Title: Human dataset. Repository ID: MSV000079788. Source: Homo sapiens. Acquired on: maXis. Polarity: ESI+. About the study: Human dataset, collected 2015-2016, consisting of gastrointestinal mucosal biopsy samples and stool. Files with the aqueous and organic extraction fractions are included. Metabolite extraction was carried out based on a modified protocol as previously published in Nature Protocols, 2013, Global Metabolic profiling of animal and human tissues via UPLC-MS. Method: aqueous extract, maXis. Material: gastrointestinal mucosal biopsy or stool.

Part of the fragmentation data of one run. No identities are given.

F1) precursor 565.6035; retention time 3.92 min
# LARGE
104.0531 120.0825 129.1013 171.0733 209.0944 215.1056 217.0950 226.1134 226.1533 245.1223 262.1371 391.1981
# MEDIUM
136.0791 141.1021 185.0947 213.0846 332.1264 469.3051

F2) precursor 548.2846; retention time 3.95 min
# LARGE
110.0701 120.0824 129.1015 132.1043 133.0873 187.1079 201.1208 205.0981 213.0867 215.1026 218.1524 226.1522 259.1059 270.1053 315.2013 329.1366 352.1073 372.1958

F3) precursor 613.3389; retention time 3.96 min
# LARGE
613.3382
# SMALL
129.1029 136.0773 157.0989 167.0994 171.1123 172.1084 186.1174 201.0830 256.0911 259.1155 284.1277 304.1238 401.2018 415.6792 482.2513 502.8786 609.2816

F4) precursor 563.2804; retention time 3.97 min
# LARGE
110.0697 129.1012 159.0759 181.1047 186.0862 187.0709 187.1471 209.1044 209.1393 215.1400 216.0977 237.1341 287.1372 300.1581 308.1714 370.1688 441.2117 540.2792

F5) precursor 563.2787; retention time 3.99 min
# LARGE
110.0710 129.1008 152.1040 159.0773 181.1038 187.0700 197.1253 209.1028 216.0977 237.1360 287.1363 370.1743 379.2016 441.2024 540.2771
# MEDIUM
139.0858 192.0753 229.1195

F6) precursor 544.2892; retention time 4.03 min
# LARGE
120.0768 129.1010 136.0776 186.1228 187.1055 201.1241 213.0856 226.1557 315.1942
# MEDIUM
101.1140 177.0959 185.1274 189.0905 211.1416 299.1130 313.1118 347.2381 440.1881

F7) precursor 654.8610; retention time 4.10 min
# LARGE
110.0703 129.0952 133.0880 134.0867 173.0877 173.1060 187.0705 211.1434 213.0870 229.1187 255.1446 326.1737 348.1240 396.2417 425.2418 437.7310 506.2318 635.4432

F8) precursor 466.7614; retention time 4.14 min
# LARGE
110.0706 120.0806 129.1006 145.0913 147.1109 157.0954 159.0895 173.0905 183.1135 204.1362 235.1156 237.1221 244.1130 246.1752 344.1536 390.2040 418.1550 452.1639

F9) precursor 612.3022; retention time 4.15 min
# LARGE
110.0702 136.0744 235.1190 237.1238 265.1195
# MEDIUM
101.0697 120.0795 129.1001 166.0598 192.1000 207.1243 238.1292 257.1410 266.1195 285.1299 382.1813 400.1607 589.3336

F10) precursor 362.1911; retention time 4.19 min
# LARGE
118.0477 129.0346 132.0506 143.9952 147.0188 161.0602 179.0405 205.0088 207.0565 233.0695 240.1160 251.0751 280.8904 281.0304 325.8145 335.2390 337.6673 359.6783

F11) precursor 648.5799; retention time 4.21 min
# LARGE
110.0684 129.0995 141.0998 155.0791 157.1321 159.0898 168.1263 185.0993 185.1274 188.0713 189.0747 205.0982 213.0840 235.1170 274.1304 445.2075 493.7241 553.2609

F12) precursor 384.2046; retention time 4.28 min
# LARGE
97.9963 227.0600 313.2030 319.0543 359.2453 384.2066
# MEDIUM
104.0518 111.0386 135.1176 161.0097 187.0964 208.0864 213.0176 227.0898 283.1837 291.1363 345.9393 361.1388

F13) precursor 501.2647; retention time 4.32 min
# LARGE
100.0793 120.0784 129.1022 136.0728 142.0861 157.1288 166.0902 185.0587 186.1190 187.1073 213.0827 214.0880 215.1404 257.1534 277.1550 349.1521 498.7576
# MEDIUM
173.0948

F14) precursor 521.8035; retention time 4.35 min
# LARGE
120.0807 136.0751 143.1163 169.0936 171.1142 187.1140 201.1249 227.0605 243.1076 281.1637 298.1791 323.1673 323.2234 349.1776 363.2177 363.7236 428.2610 520.2584

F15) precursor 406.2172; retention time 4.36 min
# LARGE
406.2162
# MEDIUM
120.0797 129.0986 143.1215 147.1114 161.0600 189.0446 233.0619 251.0822 403.7118 404.2152
# SMALL
133.0837 207.0601 237.1237 247.1419 277.0917 314.8076 403.2101

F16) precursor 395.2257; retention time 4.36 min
# LARGE
129.1012 133.0844 143.0473 144.0803 148.9919 166.0849 171.0902 177.0062 177.1150 210.0109 235.1044 261.1159 265.1755 286.0978 302.0560 311.1623 380.7342 393.2191

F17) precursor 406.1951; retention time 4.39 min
# LARGE
110.0708 120.0793 135.0679 136.0755 162.1019 166.0611 174.0920 192.1019 207.1211 235.1183 237.1235 238.1254 257.1378 303.1444 304.1457
# MEDIUM
156.0752 193.1005 400.1970

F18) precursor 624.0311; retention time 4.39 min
# LARGE
622.0289
# MEDIUM
540.0051
# SMALL
477.9887 558.0150

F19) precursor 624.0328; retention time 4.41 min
# LARGE
622.0284
# MEDIUM
540.0050
# SMALL
393.9698 455.9861 475.9931 477.9883 558.0150

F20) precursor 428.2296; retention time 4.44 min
# LARGE
428.2299
# MEDIUM
133.0853 144.0765 169.0011 174.0659 177.1137 183.0604 189.0466 217.1000 233.0686 277.0973 347.1715 425.2302 425.7227 426.2253
# SMALL
120.0774 221.1402 250.1898

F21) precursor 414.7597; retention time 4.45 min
# LARGE
102.0689 133.0862 177.1108 375.1988
# MEDIUM
102.0878 124.0821 129.1050 131.0702 144.0779 147.0500 159.1097 193.0791 205.1273 295.1863 297.1791 347.1678 349.1930 391.2549

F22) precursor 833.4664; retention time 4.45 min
# LARGE
833.4699
# SMALL
110.0709 129.1035 144.1311 169.1329 177.1140 197.1243 201.1251 203.1290 216.1126 244.1306 259.1444 266.1684 270.1414 357.1383 371.1839 464.2206 828.6021

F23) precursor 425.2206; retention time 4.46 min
# LARGE
133.0842 196.0861 218.0976 233.0644 240.1147 277.0939 403.2106 425.2223
# MEDIUM
136.0782 144.0787 177.1124 189.0435 207.0520 221.1365 251.0788 296.1989 321.1231 404.2028

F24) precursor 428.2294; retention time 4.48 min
# LARGE
110.0692 119.0693 120.0838 121.0360 124.0949 142.0388 144.0729 178.0763 219.0889 244.9668 288.1533 307.1524 349.1151 403.6943 404.2205 425.2222 425.7134 428.2336

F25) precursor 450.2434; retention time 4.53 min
# LARGE
450.2426
# MEDIUM
133.0856 144.0769 177.1142 233.0677 251.0811 262.1173 277.0968 391.1867 425.2219 447.2347 447.7296
# SMALL
263.1242 313.2016 319.1998 365.1464 425.7190 448.7429

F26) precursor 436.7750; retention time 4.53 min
# LARGE
133.0858 177.1127 221.1392
# MEDIUM
102.0693 120.0822 124.0808 129.1000 134.0883 141.1069 144.0762 168.1082 175.0961 187.1396 213.1550 215.1409 261.1192 331.1726 335.1732

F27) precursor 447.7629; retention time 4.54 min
# LARGE
133.0847 144.0792 149.0201 174.0716 175.0979 177.1116 196.0866 207.0543 218.0950 222.1343 233.0687 240.1104 262.1245 277.0978 321.1235 409.1809 425.2316 435.2118

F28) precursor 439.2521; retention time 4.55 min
# LARGE
110.0688 133.0851 144.0755 177.1121 184.0685
# MEDIUM
113.0586 120.0765 125.0043 141.0714 157.1712 166.0868 169.0907 213.1626 261.1248 287.1407 295.2009 359.2449 413.2431

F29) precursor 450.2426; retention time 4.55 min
# LARGE
233.0690 447.7361 450.2433
# MEDIUM
129.1025 132.0596 144.0755 177.1112 195.0701 199.0586 207.0544 217.1190 251.0799 252.0766 277.0994 313.1930 341.2316 359.2506 425.7187

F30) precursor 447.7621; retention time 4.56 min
# LARGE
101.0720 120.0800 124.0793 129.1068 136.0828 144.0779 166.0843 174.0776 177.1159 196.0893 221.1377 237.1343 258.1437 271.1372 287.1030 341.2210 375.1965 419.1678

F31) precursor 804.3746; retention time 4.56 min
# LARGE
185.1037 199.1484 231.0618 256.1672 300.1585 344.1459 345.1463 373.1345 382.1652 415.1796 458.2248 486.2176 487.2133 528.2303 599.2940
# MEDIUM
250.1219 327.2369 525.2019

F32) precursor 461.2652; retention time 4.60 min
# LARGE
133.0860 144.0768 177.1121
# MEDIUM
102.0658 110.0668 111.0755 120.0824 124.0778 134.0905 166.0894 199.0938 221.1418 243.1171 305.1541 309.1913 349.1819 435.2261 437.2348

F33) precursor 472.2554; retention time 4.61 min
# LARGE
472.2555
# MEDIUM
133.0860 144.0778 177.1120 469.2499 469.7502 470.2531
# SMALL
145.0168 174.0739 218.0980 219.1027 221.1421 240.1152 262.1323 265.1604 277.0984 425.7229 447.2357

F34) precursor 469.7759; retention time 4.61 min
# LARGE
133.0864 144.0764 166.0892 174.0701 177.1130 189.0406 196.0872 218.1001 233.0685 240.1087 262.1226 277.0902 447.2297
# MEDIUM
173.1296 221.1307 249.1171 259.0876 463.2612

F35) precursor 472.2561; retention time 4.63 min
# LARGE
472.2570
# MEDIUM
129.1008 133.0811 136.0651 144.0781 162.0227 166.0880 168.0851 189.0387 201.1245 217.1152 256.1453 285.1473 309.1608 341.2894 447.7212 469.2392 469.7534

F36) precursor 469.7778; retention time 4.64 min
# LARGE
120.0802 129.1016 133.0847 144.0762 163.0304 166.0912 174.0618 185.0533 201.1238 218.0963 228.1305 240.1081 259.0933 277.0920 321.1215 363.1475 381.1923 447.7314

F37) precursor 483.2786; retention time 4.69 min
# LARGE
102.0656 133.0844 144.0753 177.1125
# MEDIUM
124.0816 155.0977 159.1035 166.0895 178.1101 259.1144 287.1499 305.1519 375.2122 391.1869 419.2191 435.2191 437.2433 480.2501

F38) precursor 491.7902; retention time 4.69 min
# LARGE
120.0797 133.0851 134.0914 144.0754 159.0943 166.0920 177.1110 183.1060 189.0423 196.0845 218.1034 259.1541 265.1678 277.0945 287.1525 321.1162 330.1595 469.7439

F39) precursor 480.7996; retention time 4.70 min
# LARGE
111.0708 124.0799 133.0855 136.0767 166.0942 177.1114 178.1188 297.9180
# MEDIUM
129.1014 134.0898 159.0809 175.0906 201.1235 261.1314 283.1818 303.1430 314.9278 391.1962

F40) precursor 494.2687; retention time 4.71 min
# LARGE
494.2662
# MEDIUM
110.0714 129.1031 133.0856 136.0773 142.0387 144.0732 166.0803 177.1129 225.0999 233.0642 288.9088 331.2063 427.1786 469.7359 491.2636 491.7608 492.2677

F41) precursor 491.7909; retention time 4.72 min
# LARGE
92.0559 110.0717 120.0794 129.1028 133.0855 141.1029 166.0918 173.1339 177.1112 188.1023 197.1422 212.0699 218.0945 226.1090 303.1938 313.2033 316.1635 414.2014

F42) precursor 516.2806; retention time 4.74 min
# LARGE
516.2808
# MEDIUM
133.0856 144.0767 177.1111 513.2748 513.7720
# SMALL
102.0547 129.1005 136.0709 166.0904 173.1302 188.1075 221.1360 233.0656 277.0920 303.1051 463.2545 514.2802

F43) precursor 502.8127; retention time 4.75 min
# LARGE
124.0793 133.0847 144.0753 177.1118 221.1373
# MEDIUM
102.0668 111.0743 134.0928 135.0945 146.0947 155.0999 175.0940 178.1145 199.1234 327.2043 375.1971 391.1926 501.2568

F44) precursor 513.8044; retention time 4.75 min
# LARGE
133.0859 144.0761 166.0907 177.1122 188.1023 221.1345 259.0873 262.1266 277.0944 491.2582
# MEDIUM
196.0877 218.0988 233.0681 287.1470 315.1535 453.1785 469.2621 491.7610

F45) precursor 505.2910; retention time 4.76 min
# LARGE
102.0642 133.0853 144.0754 166.0897 177.1105 178.1152 188.1036
# MEDIUM
110.0701 115.0818 134.0881 158.0946 201.1184 217.0766 221.1371 227.0977 243.1184 400.1859 463.2493

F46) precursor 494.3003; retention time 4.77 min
# LARGE
102.0661 133.0850 177.1135
# MEDIUM
110.0701 111.0746 117.0924 124.0818 197.1326 199.1232 203.0780 223.1322 251.1464 255.1282 289.1386 312.1542 356.1360 440.2424 491.2567

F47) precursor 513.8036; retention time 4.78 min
# LARGE
120.0778 130.0669 131.0712 133.0843 144.0767 157.8647 166.0930 175.1141 177.1135 177.1411 178.1293 196.0842 201.1126 221.1433 277.0973 327.2079 366.1827 479.2333

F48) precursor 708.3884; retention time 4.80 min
# LARGE
120.0805 129.1015 233.1641 261.1600
# MEDIUM
159.0768 171.0766 201.1218 216.1332 234.1693 262.1638 270.1424 310.1778 332.1961 397.2070 401.2170 498.2548 611.3351 612.3407

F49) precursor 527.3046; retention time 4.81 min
# LARGE
102.0665 133.0855 144.0760 177.1122
# MEDIUM
113.0571 124.0800 129.1035 134.0876 146.0940 166.0886 178.1187 187.1055 188.1030 201.1186 221.1364 265.1625 347.1667 463.2632

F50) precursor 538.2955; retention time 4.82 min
# LARGE
538.2955
# MEDIUM
133.0850 144.0754 166.0876 535.7861
# SMALL
120.0794 122.0594 129.0995 177.1115 178.1143 196.0844 221.1311 262.1261 365.1529 419.2282 446.2594 535.2822 536.2881

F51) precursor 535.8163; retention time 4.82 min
# LARGE
133.0861 134.0889 144.0783 155.1016 166.0884 177.1105 188.1062 221.1369 233.0653 240.1112 251.1217 277.0956 284.1362 419.2218 523.2702
# MEDIUM
122.0644 218.0982 265.1642

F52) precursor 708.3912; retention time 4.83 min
# LARGE
104.0514 120.0800 121.0850 129.1005 159.1143 166.0583 187.1046 201.0894 204.0735 216.1316 233.1636 237.1364 244.0934 261.1599 270.1433 350.2212 357.1681 456.2462

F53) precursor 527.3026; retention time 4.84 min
# LARGE
102.0632 120.0813 129.1005 133.0832 136.0744 139.0578 177.1133 183.0847 201.1233 227.1079 260.1094 312.1825 331.1694 341.2541
# MEDIUM
133.1069 144.0737 188.0993 310.0823

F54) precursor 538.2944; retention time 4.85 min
# LARGE
133.0867 251.1208 538.2949
# MEDIUM
120.0796 122.8800 129.1017 134.0879 144.0757 146.0995 159.0921 166.0863 173.1335 177.1105 206.0986 217.1209 248.1594 535.2936 535.7871

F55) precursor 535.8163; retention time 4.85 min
# LARGE
102.0661 124.0801 129.0964 131.0676 133.0850 136.0783 144.0738 146.0949 155.1021 166.0848 175.0914 177.1139 188.0997 206.1042 207.1132 226.1567 251.1201
# MEDIUM
279.1107

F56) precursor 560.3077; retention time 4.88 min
# LARGE
560.3077
# MEDIUM
133.0854 144.0763 177.1129 557.2969 557.8015 558.3005
# SMALL
120.0795 122.0666 129.1033 159.0944 166.0910 187.1451 188.1024 217.0898 240.1310 265.1619 306.1502

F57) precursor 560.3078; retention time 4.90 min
# LARGE
560.3085
# MEDIUM
110.0724 129.1013 133.0842 144.0787 166.0908 177.1105 186.1224 199.1807 201.1239 227.1742 228.1753 233.1453 378.1854 402.2284 557.2996 557.7955 558.2900

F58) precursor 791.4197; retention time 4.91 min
# LARGE
112.0926 129.1020 159.0934 166.0617 175.1183 186.1252 199.1119 231.0950 237.1359 350.2153 386.2303 451.2635 659.3470 660.3436 709.9265 711.9184 729.9384 758.4170

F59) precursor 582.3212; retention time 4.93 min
# LARGE
582.3219
# MEDIUM
133.0848 144.0770 166.0905 177.1106 579.8143
# SMALL
134.0872 188.1048 199.0899 210.1115 221.1411 222.1432 229.1162 240.1225 558.0109 569.3235 579.3076 580.3185

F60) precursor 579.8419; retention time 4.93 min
# LARGE
129.1016 133.0845 144.0764 166.0888 177.1109 188.1034 221.1392
# MEDIUM
102.0670 124.0830 131.0697 146.0947 175.0933 178.1179 201.1216 240.1145 287.1451 437.2177 557.7969

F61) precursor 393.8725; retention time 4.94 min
# LARGE
105.0677 138.0329 139.0518 145.0168 147.0369 160.0427 174.0727 189.0438 196.0868 207.0530 218.0974 233.0716 240.1127 251.0800 262.1241 263.1339 277.0937 393.8744

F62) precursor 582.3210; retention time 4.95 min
# LARGE
582.3199
# MEDIUM
129.1011 133.0854 134.0853 144.0774 166.0897 167.0918 177.1124 213.0837 579.8144 580.3212
# SMALL
120.0776 141.1054 183.1492 227.1587 530.1901 565.5974 579.3084

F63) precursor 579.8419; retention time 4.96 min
# LARGE
120.0767 120.0897 129.0998 133.0852 134.0863 144.0769 166.0908 168.1082 177.1136 185.0867 187.1074 188.1050 213.0856 226.1542 240.1118 277.0931 446.2817 523.2729

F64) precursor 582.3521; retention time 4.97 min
# LARGE
102.0673 124.0807 133.0858 155.0983 177.1120
# MEDIUM
113.0570 117.0907 131.0697 134.0898 146.0937 168.1084 175.0985 199.1216 221.1399
# SMALL
166.0911 215.1057 243.1502 558.0058

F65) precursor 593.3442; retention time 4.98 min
# LARGE
102.0675 133.0854 144.0770 166.0896 177.1122 221.1377
# MEDIUM
124.0792 131.0728 134.0890 146.0975 175.0964 178.1131 188.1026 199.0910 210.1129 265.1651 309.1905 332.1791

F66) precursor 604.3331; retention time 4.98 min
# LARGE
604.3334
# MEDIUM
133.0858 144.0770 177.1114 601.3274 601.8278
# SMALL
129.1016 131.0702 134.0855 166.0907 178.1221 188.1021 210.1177 221.1359 309.1843 523.2770 602.3282 602.8285

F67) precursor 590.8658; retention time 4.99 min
# LARGE
133.0851 144.0757 166.0895 177.1109
# MEDIUM
102.0666 111.0723 131.0695 134.0887 146.0937 155.1015 175.0967 188.1018 199.1263 210.1202 221.1385 245.1322 265.1639 589.3129

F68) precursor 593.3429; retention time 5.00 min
# LARGE
124.0816 133.0848 144.0753 177.1118 221.1386
# MEDIUM
113.0572 135.1004 146.0875 158.0897 166.0872 178.1139 210.1194 217.1327 245.1295 357.2211 359.2245 435.2124 525.2836

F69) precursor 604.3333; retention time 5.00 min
# LARGE
604.3347
# MEDIUM
120.0782 133.0844 144.0752 177.1096 601.3312 601.8209 602.3361
# SMALL
110.0702 129.1039 131.0735 136.0721 166.0891 175.0968 210.1217 223.1531 479.2608 499.2948

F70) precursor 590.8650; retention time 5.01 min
# LARGE
102.0645 133.0848 144.0798 155.0966 166.0915 172.1163 177.1120 183.1451 199.1766 215.1418 217.1357 221.1410 226.1533 245.1282
# MEDIUM
131.0798 160.1206 233.1459 334.1408

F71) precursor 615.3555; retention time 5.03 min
# LARGE
133.0858 144.0766 166.0895 177.1113 221.1377
# MEDIUM
102.0666 120.0788 124.0804 134.0887 155.1007 175.0964 178.1156 188.1020 210.1132 265.1648 287.1449 331.1755 569.3145

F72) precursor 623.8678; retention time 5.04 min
# LARGE
622.0297
# MEDIUM
540.0056
# SMALL
477.9883 558.0170

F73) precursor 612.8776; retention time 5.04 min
# LARGE
102.0669 124.0795 133.0853 144.0761 146.0924 166.0902 177.1124 188.1001 221.1390
# MEDIUM
120.0812 131.0703 134.0887 155.0991 175.0955 178.1165 210.1143 265.1674 611.3176

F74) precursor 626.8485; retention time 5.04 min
# LARGE
624.0310 626.8492
# MEDIUM
133.0859 144.0762 166.0911 177.1117 623.0318 623.3376 623.8423 624.3315 625.0429
# SMALL
171.1191 188.1047 210.1146 221.1386 395.9666 542.0009 560.0129
